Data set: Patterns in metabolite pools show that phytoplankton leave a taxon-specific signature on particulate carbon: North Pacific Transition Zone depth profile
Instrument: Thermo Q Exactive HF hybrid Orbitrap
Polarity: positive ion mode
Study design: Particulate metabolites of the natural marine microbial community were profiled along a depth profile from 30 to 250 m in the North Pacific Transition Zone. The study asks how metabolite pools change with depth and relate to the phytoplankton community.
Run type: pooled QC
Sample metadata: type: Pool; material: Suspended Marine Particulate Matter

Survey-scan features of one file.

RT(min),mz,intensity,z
0.17,396.169,4.6e4,-
0.17,176.024,4.2e4,-
0.17,436.342,3.6e4,-
0.17,341.919,3.4e4,-
0.17,114.128,2.6e4,-
0.18,285.181,1.6e5,-
0.18,381.238,1.3e5,1
0.18,339.264,1.3e5,-
0.18,398.265,1.2e5,-
0.18,336.181,1.1e5,-
0.18,286.212,8.3e4,-
0.18,336.148,6.6e4,-
0.18,323.269,6.6e4,-
0.18,211.108,5.3e4,-
0.18,194.989,5.0e4,-
0.18,467.243,4.9e4,-
0.18,192.989,4.2e4,-
0.18,398.217,3.9e4,-
0.18,359.218,3.4e4,-
0.18,271.166,3.3e4,-
0.18,262.144,3.3e4,-
0.18,507.291,3.1e4,-
0.18,356.233,3.1e4,-
0.18,221.129,2.9e4,-
0.20,357.967,1.6e5,-
0.20,384.978,1.6e5,-
0.20,300.195,1.2e5,-
0.20,358.234,1.1e5,-
0.20,386.977,8.8e4,-
0.20,403.025,8.5e4,-
0.20,430.036,7.9e4,-
0.20,433.255,7.4e4,-
0.20,323.174,7.2e4,-
0.20,302.223,6.7e4,-
0.20,465.260,6.4e4,-
0.20,394.189,6.4e4,-
0.20,327.337,6.2e4,-
0.20,405.024,5.1e4,-
0.20,136.112,4.3e4,-
0.20,274.165,4.3e4,-
0.20,210.076,3.9e4,-
0.20,302.139,3.9e4,-
0.20,241.943,3.9e4,-
0.20,358.201,3.8e4,-
0.20,432.035,3.8e4,-
0.20,310.061,3.4e4,-
0.21,213.094,1.7e5,-
0.21,400.992,1.5e5,-
0.21,221.897,1.1e5,-
0.21,339.921,7.0e4,-
0.21,244.133,5.7e4,-
0.21,316.176,4.5e4,-
0.21,384.403,4.0e4,-
0.21,364.197,4.0e4,-
0.21,338.093,3.9e4,-
0.21,240.171,3.5e4,-
0.23,122.547,9.1e4,-
0.23,359.966,7.7e4,-
0.23,102.034,4.0e4,-
0.23,212.895,3.8e4,-
0.23,211.300,3.7e4,-
0.23,208.108,3.1e4,-
0.24,130.065,9.3e4,-
0.24,120.081,4.0e4,-
0.24,260.151,3.9e4,-
0.24,215.103,2.7e4,-
0.26,364.212,3.6e4,-
0.26,272.150,3.5e4,-
0.26,89.060,3.4e4,-
0.28,149.117,1.5e5,-
0.28,106.066,1.1e5,-
0.28,451.280,3.3e4,-
0.28,172.153,2.6e4,-
0.29,430.281,4.4e4,-
0.29,280.169,3.7e4,-
0.29,131.162,3.5e4,-
0.29,382.222,3.4e4,-
0.29,167.107,2.8e4,-
0.31,100.051,3.5e4,-
0.31,183.113,3.4e4,-
0.32,288.207,7.0e4,-
0.32,150.128,4.0e4,-
0.32,177.102,3.9e4,-
0.32,136.105,3.8e4,-
0.34,115.076,3.6e4,-
0.34,442.970,3.6e4,-
0.34,209.103,2.8e4,-
0.34,228.069,2.6e4,-
0.35,318.170,4.8e4,-
0.35,163.087,4.5e4,-
0.35,203.129,4.1e4,-
0.35,245.150,3.3e4,-
0.35,123.117,2.8e4,-
0.37,382.201,6.2e4,-
0.37,221.129,4.4e4,-
0.37,242.223,3.9e4,-
0.37,208.154,3.8e4,-
0.37,144.081,3.7e4,-
0.37,256.166,3.5e4,-
0.37,444.969,3.0e4,-
0.37,240.171,2.8e4,-
0.37,222.124,2.7e4,-
0.38,214.127,3.9e4,-
0.38,179.064,3.4e4,-
0.40,234.134,3.1e4,-
0.41,209.013,7.6e4,-
0.41,283.166,3.0e4,-
0.43,249.185,7.5e4,-
0.43,164.971,3.3e4,-
0.43,60.056,3.1e4,-
0.43,144.077,2.6e4,-
0.45,183.010,4.7e4,-
0.45,256.300,4.3e4,-
0.45,176.118,3.8e4,-
0.45,117.091,3.3e4,-
0.45,119.069,3.3e4,-
0.45,148.039,3.2e4,-
0.45,136.062,3.1e4,-
0.45,89.060,2.9e4,-
0.46,274.274,3.6e4,-
0.46,161.096,3.5e4,-
0.46,166.117,3.2e4,-
0.46,155.107,3.1e4,-
0.48,150.091,4.8e4,-
0.48,108.056,3.2e4,-
0.49,166.144,4.4e4,-
0.49,216.086,4.3e4,-
0.51,100.051,3.5e4,-
0.52,147.055,2.9e4,-
0.54,218.129,3.9e4,-
0.54,114.055,3.4e4,-
0.55,240.171,2.7e4,-
0.55,242.284,2.5e4,-
0.57,356.280,8.5e4,-
0.57,536.165,4.6e4,-
0.57,212.895,3.7e4,-
0.57,158.081,3.6e4,-
0.57,211.300,3.5e4,-
0.57,288.144,3.1e4,-
0.57,113.060,2.9e4,-
0.57,242.223,2.9e4,-
0.57,172.153,2.7e4,-
0.58,166.975,3.5e4,-
0.58,198.113,2.9e4,-
0.58,210.076,2.6e4,-
0.60,114.128,3.3e4,-
0.60,161.071,3.1e4,-
0.60,106.053,3.0e4,-
0.61,695.324,2.9e4,-
0.65,488.844,3.9e4,-
0.65,280.170,3.2e4,-
0.65,111.075,3.1e4,-
0.65,183.161,2.8e4,-
0.66,202.108,3.7e4,-
0.66,190.050,3.7e4,-
0.66,176.093,2.8e4,-
0.66,396.169,2.7e4,-
0.68,157.170,1.0e5,-
0.68,174.103,3.3e4,-
0.68,209.129,2.9e4,-
0.69,135.092,3.4e4,-
0.69,156.138,2.9e4,-
0.71,294.010,3.7e4,-
0.71,362.067,2.6e4,-
0.72,152.128,9.3e4,-
0.72,195.124,5.5e4,-
0.72,336.326,4.7e4,-
0.72,244.264,4.1e4,-
0.72,177.077,3.8e4,-
0.72,191.164,3.8e4,-
0.72,280.121,3.7e4,-
0.72,456.156,3.5e4,-
0.72,353.353,3.4e4,-
0.72,309.041,2.6e4,-
0.74,199.181,4.3e4,-
0.74,158.081,2.9e4,-
0.75,105.045,4.4e4,-
0.75,113.084,2.7e4,-
0.78,93.045,3.5e4,-
0.78,242.284,2.8e4,-
0.80,275.143,3.6e4,-
0.80,184.108,3.2e4,-
0.80,316.176,2.5e4,-
0.81,199.049,4.6e4,-
0.81,166.109,4.5e4,-
0.81,189.961,3.8e4,-
0.81,242.223,3.6e4,-
0.83,158.165,2.9e4,-
0.84,154.086,3.8e4,-
0.84,316.285,3.5e4,-
0.84,136.062,3.3e4,-
0.84,197.129,2.7e4,-
0.86,237.946,3.8e4,-
0.86,226.180,3.5e4,-
0.86,206.129,3.5e4,-
0.86,106.053,3.4e4,-
0.86,695.324,3.0e4,-
0.86,492.324,2.8e4,-
0.86,330.264,2.6e4,-
0.87,421.233,3.3e4,-
